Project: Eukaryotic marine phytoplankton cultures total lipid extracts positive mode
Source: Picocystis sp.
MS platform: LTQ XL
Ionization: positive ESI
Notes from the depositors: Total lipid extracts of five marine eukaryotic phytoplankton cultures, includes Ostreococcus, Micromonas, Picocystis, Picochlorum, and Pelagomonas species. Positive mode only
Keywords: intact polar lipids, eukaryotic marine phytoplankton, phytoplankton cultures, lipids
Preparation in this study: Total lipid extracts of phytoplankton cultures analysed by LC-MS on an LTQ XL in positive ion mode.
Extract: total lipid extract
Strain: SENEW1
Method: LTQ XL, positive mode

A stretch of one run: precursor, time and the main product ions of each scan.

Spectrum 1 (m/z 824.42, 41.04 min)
764.3453/100.0
792.4736/98.1
765.3965/52.8
791.4645/34.0
763.3598/27.9
793.4337/26.6
640.3629/26.5
641.3477/18.7
520.2906/10.4
551.5424/10.2

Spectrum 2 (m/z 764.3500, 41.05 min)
639.3563/100.0
640.3744/82.7
641.4227/31.3

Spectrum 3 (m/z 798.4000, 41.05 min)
739.3730/100.0
766.3984/14.5
615.3691/10.8
740.3737/8.2
738.2798/4.2
767.4084/3.1

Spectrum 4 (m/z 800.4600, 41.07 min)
740.3867/100.0
768.3577/26.1
741.4185/23.6
767.3367/16.2
739.4173/10.0
769.4818/7.0
538.2881/4.4
616.4932/4.3
617.3746/3.8

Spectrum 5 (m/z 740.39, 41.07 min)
616.3842/100.0
615.3547/21.0
617.4571/20.3

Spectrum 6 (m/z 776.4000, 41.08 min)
744.4089/100.0
520.3315/10.6
745.3586/10.6
496.1946/7.3
478.3419/5.7
561.4634/5.0

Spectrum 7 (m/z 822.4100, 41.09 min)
763.2982/100.0
762.3177/99.3
761.3087/80.1
639.4319/32.0
790.3896/31.9
638.4462/25.4
637.4084/24.7
764.2477/11.3
791.4809/8.8
549.3876/4.6

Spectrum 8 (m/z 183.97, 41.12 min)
85.9686/100.0
125.0153/24.6
60.0628/15.3
166.0669/4.7

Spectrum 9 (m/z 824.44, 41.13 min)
763.2722/100.0
764.2853/69.3
792.4114/48.8
790.3377/39.9
791.4489/35.3
765.3634/31.4
639.3996/24.4
640.4363/19.5
520.2393/14.4
793.4091/11.2

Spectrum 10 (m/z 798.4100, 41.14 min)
739.2526/100.0
766.4277/25.0
740.3957/10.5
615.4319/6.3
767.3670/5.8

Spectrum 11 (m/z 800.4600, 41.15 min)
740.3551/100.0
741.3558/23.6
767.4363/19.8
768.3791/16.4
739.3782/14.4
616.2317/6.6
766.7149/5.3
539.3091/5.2
520.3079/3.5

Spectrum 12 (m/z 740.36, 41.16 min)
616.3926/100.0
617.4501/23.1
615.5775/18.3

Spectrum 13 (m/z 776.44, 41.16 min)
744.3381/100.0
745.4406/15.2
520.2871/10.0
496.3376/9.1
561.3330/8.2
478.2014/7.0
538.4354/3.9

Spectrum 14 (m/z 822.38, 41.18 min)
761.3162/100.0
762.2919/75.4
763.2546/62.0
790.3558/29.9
637.3840/23.4
638.3588/21.7
639.4094/21.4
791.4812/8.8
764.3494/3.2

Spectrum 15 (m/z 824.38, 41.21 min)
763.2564/100.0
790.3941/48.8
764.3042/33.5
792.4931/27.4
791.5090/26.5
639.3478/22.2
765.4105/14.7
520.2294/10.4
640.4435/9.8
641.3423/5.4

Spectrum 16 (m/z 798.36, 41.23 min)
739.3281/100.0
766.3627/29.2
738.5701/12.1
615.3187/11.2
740.3962/7.2
737.3644/5.6
767.4097/5.4
500.3887/5.0
538.2731/4.3
523.2968/3.2

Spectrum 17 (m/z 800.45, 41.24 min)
740.3765/100.0
767.3990/45.3
741.3132/19.3
768.4117/14.1
739.6359/13.5
769.4964/7.8
538.3961/4.9
742.3738/4.6
539.3268/4.4
585.5087/4.3

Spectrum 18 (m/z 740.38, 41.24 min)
616.3994/100.0
615.4446/54.0
617.4698/19.9

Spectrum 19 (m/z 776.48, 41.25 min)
744.3355/100.0
745.4911/26.8
520.2423/17.6
496.3380/13.4
478.2908/7.6
538.3599/5.2
561.3105/4.5
497.5089/4.1

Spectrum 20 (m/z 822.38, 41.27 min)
762.2964/100.0
763.3137/67.6
790.3779/38.5
761.3332/27.9
638.4027/24.5
639.4766/18.1
637.4333/10.8
791.4439/10.0
764.4151/6.6
542.2460/4.8

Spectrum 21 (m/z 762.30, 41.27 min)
637.3746/100.0
638.3822/87.4
639.4392/50.3

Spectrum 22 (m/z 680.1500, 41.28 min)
183.9824/100.0
663.3403/64.4
662.5836/16.3
661.3915/14.5
610.7577/9.9
611.6127/8.4
185.0595/8.1
644.9865/7.1
623.2518/5.8
542.6664/5.7

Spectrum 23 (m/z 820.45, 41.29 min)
761.2708/100.0
637.3772/33.9
762.2725/27.0
638.4219/11.2

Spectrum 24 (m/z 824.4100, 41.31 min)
763.2330/100.0
790.3742/66.6
764.2971/60.3
792.3958/59.0
791.3654/56.3
765.3455/26.4
639.2839/22.7
520.1613/17.7
640.4749/15.5
551.5106/11.5

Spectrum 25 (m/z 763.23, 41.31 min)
639.4099/100.0
640.3936/75.7
638.5667/23.0
637.3558/3.5

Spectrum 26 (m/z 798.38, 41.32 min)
739.3813/100.0
766.3736/49.1
740.3605/17.2
767.4650/9.2
538.1446/8.4
615.5049/7.0
738.4228/6.7
583.2816/5.0
500.3043/5.0
614.6027/4.6

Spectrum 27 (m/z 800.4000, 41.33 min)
740.3023/100.0
767.3956/47.9
741.4367/20.9
768.4182/19.7
739.3839/8.0
769.4009/4.9
538.3867/3.2
732.6133/3.0

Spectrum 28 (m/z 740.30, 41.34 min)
616.4008/100.0
615.4249/31.3
617.4560/25.2

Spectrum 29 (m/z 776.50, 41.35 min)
744.3774/100.0
745.4667/34.6
743.6292/16.2
520.2961/14.5
496.1231/12.6
478.3057/9.8
561.4902/6.6
593.4666/5.6
521.2337/4.4
538.2801/4.2

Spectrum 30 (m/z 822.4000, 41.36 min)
762.2751/100.0
763.3141/47.4
761.2911/44.9
790.3342/34.6
638.3837/27.3
639.4030/15.4
637.4533/15.3
791.4357/8.5
764.3251/6.4
520.2293/5.3

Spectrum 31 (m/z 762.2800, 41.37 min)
637.4186/100.0
638.4110/78.8
639.4100/36.0

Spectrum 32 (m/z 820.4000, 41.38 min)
761.2565/100.0
637.3607/34.8
762.2548/19.5
638.3882/7.2

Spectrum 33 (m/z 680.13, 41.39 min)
184.0670/100.0
663.4289/60.8
661.2654/17.4
662.5798/14.0
612.6631/9.3
610.7025/8.4
542.6830/6.4
544.7079/6.4
611.6625/6.1
184.9531/5.4

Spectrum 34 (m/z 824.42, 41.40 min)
763.2437/100.0
790.4042/76.6
791.3497/75.1
764.3171/70.9
792.4171/61.4
765.3410/40.3
520.2559/17.9
640.3729/17.0
639.4546/15.7
551.4943/15.0

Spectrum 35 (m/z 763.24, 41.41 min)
639.3683/100.0
640.4681/34.6
638.5163/15.5
637.5775/7.3

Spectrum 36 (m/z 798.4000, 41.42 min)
739.2212/100.0
766.3576/58.1
740.3064/16.7
767.3782/14.9
500.2709/6.3
615.2820/6.0
538.3619/4.5
737.3262/3.4
583.3223/3.3

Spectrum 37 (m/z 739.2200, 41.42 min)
615.4222/100.0
616.4411/12.5
614.5760/12.4

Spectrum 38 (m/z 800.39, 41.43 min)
740.3815/100.0
767.3796/63.4
739.3535/52.3
766.3586/36.8
768.4464/34.3
741.3533/29.9
538.2828/11.6
539.2982/7.5
520.3203/7.3
616.3648/7.0

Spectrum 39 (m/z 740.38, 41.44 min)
616.3652/100.0
615.3858/49.3
617.3945/22.1

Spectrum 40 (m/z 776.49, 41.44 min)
744.3163/100.0
745.4683/34.3
520.2473/12.9
478.3328/8.2
496.1840/7.8
538.3297/6.0
561.3559/5.1
716.7609/4.5
757.4060/4.4
708.1547/4.1

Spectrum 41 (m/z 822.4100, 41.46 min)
762.2794/100.0
761.2983/63.1
763.3310/41.5
790.3004/28.3
638.3315/26.9
637.3290/13.1
639.4421/12.9
791.4489/12.0
764.4203/6.3
520.3383/3.9

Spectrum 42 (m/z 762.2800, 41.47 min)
638.3221/100.0
637.4064/75.8
639.3286/43.1

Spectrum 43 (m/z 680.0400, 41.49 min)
184.0862/100.0
663.3918/35.1
661.3039/22.4
542.7011/13.7
612.7186/11.1
662.4952/9.9
185.0311/7.2
622.7523/7.1
504.4084/6.8
610.8058/6.2

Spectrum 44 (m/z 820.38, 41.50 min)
761.2365/100.0
637.3831/35.4
762.2731/21.6
638.4034/7.9

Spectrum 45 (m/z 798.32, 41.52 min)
739.3604/100.0
766.3633/62.6
615.4656/12.5
738.3212/11.6
538.2587/10.0
767.4049/7.7
737.3117/7.0
765.3474/6.8
740.3055/6.4
500.2891/5.3

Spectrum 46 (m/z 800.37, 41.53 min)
739.3214/100.0
740.3719/80.1
766.3428/71.1
767.3945/65.9
741.4240/23.2
768.4904/19.2
538.2637/14.5
500.3419/8.6
615.4120/7.8
520.2954/6.8

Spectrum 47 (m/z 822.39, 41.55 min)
761.3196/100.0
762.3232/98.0
763.2900/46.0
790.3799/28.8
638.4284/23.3
637.3964/23.0
639.4053/11.0
791.4108/9.0
764.2534/4.9
520.2648/4.2

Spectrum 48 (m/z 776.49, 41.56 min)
744.4346/100.0
745.4622/30.4
520.2177/15.3
743.4394/10.7
496.4876/7.4
717.2800/7.3
640.6891/5.5
561.3471/5.3
478.3871/4.6
538.3079/4.6

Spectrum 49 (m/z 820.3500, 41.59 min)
761.2227/100.0
637.3112/31.9
762.2571/15.8
638.3255/6.3

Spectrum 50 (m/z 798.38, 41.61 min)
739.3784/100.0
766.3511/83.8
767.3489/16.1
538.2449/11.9
740.4121/10.7
738.3119/10.1
615.2810/10.0
500.2864/8.9
765.4150/6.9
730.5157/6.6

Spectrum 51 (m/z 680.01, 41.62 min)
184.0389/100.0
663.4310/28.5
661.4140/23.4
662.5079/20.9
610.7319/20.8
542.5994/18.6
623.2522/13.5
612.5936/11.6
611.6744/10.5
544.8229/8.9

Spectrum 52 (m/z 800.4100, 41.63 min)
739.3160/100.0
766.3434/96.6
740.3431/68.5
767.3374/64.7
768.3978/22.6
741.4614/17.2
538.2311/14.6
500.2542/9.8
616.4342/6.8
520.3661/6.6

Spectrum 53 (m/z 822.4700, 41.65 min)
762.3139/100.0
761.2997/74.4
763.3254/43.4
790.3380/30.5
638.4086/27.7
637.4050/17.7
639.5001/14.5
791.4798/9.9
764.3533/4.1
520.2043/3.2

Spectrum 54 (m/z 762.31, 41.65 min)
638.3621/100.0
639.4241/40.3
637.3833/35.4

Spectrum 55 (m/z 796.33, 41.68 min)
737.3460/100.0
764.3469/59.9
613.4081/22.3
736.4025/17.5
728.7078/15.3
523.5194/14.2
765.4431/13.6
738.4790/10.8
551.4532/10.7
727.8365/10.6

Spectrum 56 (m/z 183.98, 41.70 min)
86.0141/100.0
125.0132/29.4
60.0612/16.1
70.9046/4.2
87.0634/4.1
166.0365/3.5

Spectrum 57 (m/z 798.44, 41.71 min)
739.3748/100.0
766.3929/71.6
738.5977/22.5
767.4857/19.3
538.3095/11.6
765.6695/10.0
500.2984/9.3
615.4697/8.0
520.3199/7.7
740.4894/7.5

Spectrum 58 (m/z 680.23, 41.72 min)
663.3114/100.0
183.9774/29.5
612.7631/13.6
610.7032/13.4
661.2443/9.3
662.4164/8.8
542.7955/4.3
671.0694/4.2
623.3251/4.1
622.6213/3.4

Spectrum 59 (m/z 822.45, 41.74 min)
762.2919/100.0
763.2858/44.2
790.3491/29.2
638.4033/28.3
761.4590/19.5
639.4778/12.5
791.4799/9.4
764.3901/7.4
637.3753/6.6
520.2084/4.9

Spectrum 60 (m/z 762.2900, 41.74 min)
638.3950/100.0
639.4418/37.6
637.4327/25.2

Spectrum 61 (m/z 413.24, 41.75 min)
301.0568/100.0
302.0884/14.3
188.9183/10.3
170.9030/8.7
344.8811/4.5

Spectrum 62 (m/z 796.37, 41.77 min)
737.3529/100.0
764.3190/89.1
736.5583/33.8
738.3486/25.1
613.4504/23.2
765.4156/20.4
777.8726/19.3
660.7027/17.7
728.5956/16.0
538.2850/15.9

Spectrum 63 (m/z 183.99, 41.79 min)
85.9711/100.0
124.9973/33.6
60.0474/15.6

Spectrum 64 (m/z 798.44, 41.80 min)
739.3855/100.0
766.3506/70.0
740.3834/31.8
765.5434/24.1
767.3410/20.6
738.3173/14.9
615.4790/12.6
538.4125/8.1
523.5153/7.1
730.6446/6.5

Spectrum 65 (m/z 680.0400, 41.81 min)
184.0283/100.0
663.4995/76.8
662.8491/36.5
610.7327/35.6
612.6518/25.0
661.4126/23.6
542.5697/23.5
623.0694/18.2
619.3188/15.0
620.4752/11.8

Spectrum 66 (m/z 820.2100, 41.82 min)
761.3334/100.0
759.2779/44.6
637.4092/33.3
760.3975/20.8
635.3419/12.0
636.3329/5.3
762.3776/5.2

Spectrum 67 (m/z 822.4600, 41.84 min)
762.3842/100.0
763.3634/38.5
638.3862/28.1
790.3430/18.5
761.6398/16.7
639.3793/13.4
791.3869/9.9
764.4689/9.4
637.3869/5.8
754.3351/4.3

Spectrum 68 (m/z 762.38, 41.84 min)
638.4124/100.0
639.4154/35.0
637.3925/17.3

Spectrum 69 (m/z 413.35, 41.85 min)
301.0979/100.0
302.1848/15.0
189.0290/11.7
170.8844/7.2
344.7277/6.8

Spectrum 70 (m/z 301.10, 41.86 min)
170.9894/100.0
189.0118/94.5
189.9814/14.4
171.9300/11.5

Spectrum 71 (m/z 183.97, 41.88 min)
86.0512/100.0
124.9988/26.9
60.0514/10.7
166.0604/6.4

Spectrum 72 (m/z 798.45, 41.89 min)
739.3619/100.0
766.3343/70.1
740.5322/26.2
738.7255/23.5
765.4713/23.1
767.4506/20.1
538.1030/20.1
615.3768/9.5
730.5648/9.1
583.2604/9.0

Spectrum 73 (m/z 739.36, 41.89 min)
615.4216/100.0
614.6483/31.4
616.5004/22.7

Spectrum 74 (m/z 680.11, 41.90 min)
663.4824/100.0
183.9704/50.2
610.6036/27.5
662.8118/22.3
612.5656/21.1
661.3365/15.5
542.7126/13.4
578.1346/12.9
655.9839/10.1
619.4389/10.0

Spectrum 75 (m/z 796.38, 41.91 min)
764.4194/100.0
737.3486/56.6
736.4587/31.3
765.4338/27.1
523.5562/22.4
538.2618/22.2
728.6981/13.1
613.3547/13.0
498.3397/12.8
778.1015/10.1

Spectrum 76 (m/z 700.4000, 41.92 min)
641.3347/100.0
640.3271/90.9
517.4324/34.9
642.4327/28.8
516.3816/22.0
639.4800/20.4
632.7632/19.7
630.7286/18.0
564.7664/14.7
562.6823/14.2

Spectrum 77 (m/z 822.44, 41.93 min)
762.2872/100.0
763.2634/52.0
638.3566/29.3
790.3871/28.2
761.4903/27.5
639.3547/16.2
764.3547/9.7
791.4603/8.4
637.4520/6.3
549.5059/4.6

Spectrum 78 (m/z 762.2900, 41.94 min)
638.3754/100.0
639.4424/38.3
637.3511/28.8

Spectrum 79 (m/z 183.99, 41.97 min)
86.0094/100.0
124.9941/24.2
60.0779/15.4
166.0773/5.1
87.0729/3.4

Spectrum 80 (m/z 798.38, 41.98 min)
739.3694/100.0
766.3220/50.6
764.3317/26.2
765.3100/15.2
738.3851/14.1
615.4758/14.1
737.2933/11.7
660.6138/9.8
523.4301/8.9
538.3081/8.4

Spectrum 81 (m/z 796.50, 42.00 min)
764.3712/100.0
737.2932/53.3
765.3792/40.3
523.4497/24.9
736.2026/23.8
728.6594/19.4
538.3105/15.3
498.2881/15.1
777.5591/12.7
738.4146/12.4

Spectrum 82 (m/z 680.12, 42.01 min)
663.2548/100.0
183.9937/24.1
661.3605/14.8
542.6834/13.7
612.6550/13.7
610.6759/10.1
552.7968/8.4
611.8052/7.9
619.4567/7.2
622.6526/5.3

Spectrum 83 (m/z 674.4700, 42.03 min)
615.3194/100.0
616.3373/27.7
491.2830/16.2
614.4168/10.8
184.0707/10.3
492.3489/5.6

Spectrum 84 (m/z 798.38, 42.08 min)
739.4655/100.0
766.4422/51.7
738.5460/33.0
765.4152/22.9
615.3284/12.6
523.3799/12.2
538.2499/11.6
662.5727/10.3
730.6293/8.9
740.3310/8.8

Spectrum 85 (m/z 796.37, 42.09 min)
764.4146/100.0
737.3841/26.1
538.3134/17.6
523.4919/17.2
736.4255/14.4
726.6418/12.7
765.4372/9.7
778.1666/9.3
495.2766/7.9
498.1964/7.3

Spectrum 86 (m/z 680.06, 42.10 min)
663.4446/100.0
662.8202/39.0
610.6272/24.5
184.0618/17.9
661.4490/16.7
542.7424/15.4
612.6024/14.9
619.0593/12.5
544.5590/10.6
623.5030/8.2

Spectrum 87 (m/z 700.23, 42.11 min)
640.2153/100.0
641.4037/75.4
516.4058/28.1
630.6098/24.8
681.9798/14.9
517.3588/14.4
631.5479/12.9
562.7539/12.9
632.6099/11.9
564.7299/8.7

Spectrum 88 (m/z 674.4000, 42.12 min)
615.3083/100.0
616.2816/30.5
614.5540/15.3
184.0750/14.8
491.3505/14.5
492.3278/5.2

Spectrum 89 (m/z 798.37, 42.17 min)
739.3840/100.0
766.3926/57.8
738.5283/24.1
765.4388/23.5
523.4143/14.0
740.5577/11.9
660.6586/10.9
767.5114/8.9
730.7084/8.5
524.3085/7.8

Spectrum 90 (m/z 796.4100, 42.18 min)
764.3695/100.0
737.2809/38.3
765.3701/21.0
736.1284/20.8
523.4869/19.4
728.6844/14.5
660.5984/14.0
658.5095/10.8
726.7328/9.7
738.3141/9.6

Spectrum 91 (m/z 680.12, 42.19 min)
663.3301/100.0
610.6813/13.5
612.7493/11.1
184.0654/10.5
661.3901/8.9
542.6990/6.4
619.3545/6.1
620.3872/5.6
611.6668/5.4
544.7902/4.9

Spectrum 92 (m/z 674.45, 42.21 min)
615.3356/100.0
616.3425/27.9
184.0199/17.2
614.4437/12.8
491.3483/12.5
492.4139/4.2
604.6495/3.0

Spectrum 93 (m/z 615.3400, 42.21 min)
491.3664/100.0
492.3672/25.0
490.4582/10.3

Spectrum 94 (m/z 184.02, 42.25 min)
85.9536/100.0
124.9452/34.8
87.0657/7.0
60.9109/3.0

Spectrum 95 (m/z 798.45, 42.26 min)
739.3478/100.0
766.4860/47.9
765.4213/36.5
738.5959/32.7
740.3723/20.2
615.4173/17.3
523.4504/12.7
767.5345/12.2
730.5705/11.7
538.2731/11.6

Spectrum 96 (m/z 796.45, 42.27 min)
764.3290/100.0
737.2608/40.1
765.4163/39.8
537.7120/26.4
523.4589/23.8
778.3882/22.3
777.2654/20.9
498.3196/17.1
660.7378/16.8
581.4814/12.8

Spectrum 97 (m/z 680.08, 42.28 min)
663.3333/100.0
612.6857/14.5
662.7004/12.7
610.6259/12.2
661.4095/12.0
184.0626/10.4
544.7716/8.5
542.7636/6.6
618.9100/4.8
622.6568/4.0

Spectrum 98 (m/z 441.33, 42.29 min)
412.1654/100.0
315.0790/61.7
398.2561/52.3
413.2502/35.0
371.1983/21.5
372.8722/14.9
399.2492/13.7
384.2115/11.5
369.2221/11.3
372.1203/9.9

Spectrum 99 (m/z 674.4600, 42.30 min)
615.3473/100.0
184.0678/27.9
616.3615/26.5
614.4996/16.0
491.3544/14.8
492.3466/4.5

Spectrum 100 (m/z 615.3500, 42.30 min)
491.3434/100.0
492.4084/22.5
490.4666/15.2

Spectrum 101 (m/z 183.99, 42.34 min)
86.0177/100.0
124.9548/24.8
60.0594/16.4

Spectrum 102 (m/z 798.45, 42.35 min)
739.3787/100.0
766.4260/42.5
740.4321/30.7
765.5568/28.4
738.6013/20.6
780.5383/16.8
730.6889/13.9
767.5191/12.8
661.8724/12.5
615.5558/10.6

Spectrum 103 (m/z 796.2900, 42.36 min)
764.3439/100.0
523.4783/45.4
728.7184/38.4
776.9683/31.7
737.3875/29.6
778.3973/29.0
765.4724/24.8
660.6534/22.2
736.4821/20.6
658.7308/20.1

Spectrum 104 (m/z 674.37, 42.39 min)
615.3101/100.0
184.0131/37.7
616.3096/24.7
491.2407/17.8
614.4160/17.8
604.6822/6.3
492.3732/6.0
606.6889/3.9
536.7402/3.2

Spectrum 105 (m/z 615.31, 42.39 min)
491.3461/100.0
492.4267/19.1
490.3658/15.4

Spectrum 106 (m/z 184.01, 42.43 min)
85.9927/100.0
125.0202/24.0
60.0114/17.9
87.1074/5.1

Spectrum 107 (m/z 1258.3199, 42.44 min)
1230.9382/100.0
1222.6621/81.2
1238.8661/81.1
1241.8827/72.3
867.0127/68.5
1218.6379/68.0
1102.6555/63.7
1157.1992/47.1
1122.7227/41.0
1041.6060/36.7

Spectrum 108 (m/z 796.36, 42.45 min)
764.3444/100.0
737.4761/47.5
523.4573/40.6
765.4533/36.8
778.4437/36.7
660.7059/34.6
736.6574/32.1
538.2371/30.1
777.6004/28.8
728.7023/27.6

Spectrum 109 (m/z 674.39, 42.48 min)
615.2981/100.0
183.9911/71.5
616.3897/36.3
614.3408/18.2
491.3358/13.9
604.7428/7.8
536.7042/5.8
655.4114/4.3
613.4141/4.3
538.6601/4.2

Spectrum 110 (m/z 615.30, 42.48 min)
491.3134/100.0
492.3109/25.4
490.3911/18.2

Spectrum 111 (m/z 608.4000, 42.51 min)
590.4088/100.0
184.0020/26.7
591.3814/15.2
480.8580/12.0
551.1352/10.1
413.1842/8.7
540.7283/6.9
472.7324/6.3
552.2947/4.9
563.0593/4.2

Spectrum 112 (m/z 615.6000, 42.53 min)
480.8574/100.0
606.7650/34.6
355.8254/28.6
472.3200/22.3
546.6722/19.8
562.9680/17.1
478.7696/16.7
421.7257/16.1
385.1002/15.3
598.2330/15.0

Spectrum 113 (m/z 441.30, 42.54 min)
315.0707/100.0
412.1815/96.1
398.1942/49.2
413.2610/24.2
372.7981/22.9
384.1772/21.5
423.0995/21.3
371.2403/19.3
316.1765/16.6
424.1293/15.7

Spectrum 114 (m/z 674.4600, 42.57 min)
615.3432/100.0
184.0459/81.2
616.3885/29.5
614.3536/20.0
491.4216/13.3
536.6942/10.0
606.6465/6.5
604.7562/6.1
185.0556/6.1
613.3382/5.0

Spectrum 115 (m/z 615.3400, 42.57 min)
491.3264/100.0
490.2130/26.3
492.3708/22.2

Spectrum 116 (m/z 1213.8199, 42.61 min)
1195.5461/100.0
1196.5067/55.7
1194.9136/25.8
1193.1472/9.5
353.2246/9.0
385.0701/7.6
749.2576/7.4
1177.4508/6.8
1151.4387/6.5
1188.4502/6.1

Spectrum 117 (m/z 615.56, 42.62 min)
480.8737/100.0
377.7493/31.9
584.8786/30.7
606.7359/29.8
546.6489/20.3
598.3074/19.1
472.0191/18.8
478.7460/18.2
385.1447/17.8
221.1028/17.5

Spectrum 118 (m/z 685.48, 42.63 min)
428.9898/100.0
340.9535/49.7
429.9960/34.3
354.9937/24.6
431.0720/20.1
342.0289/19.7
548.6946/10.5
616.7193/9.7
667.2532/8.9
343.0079/7.5
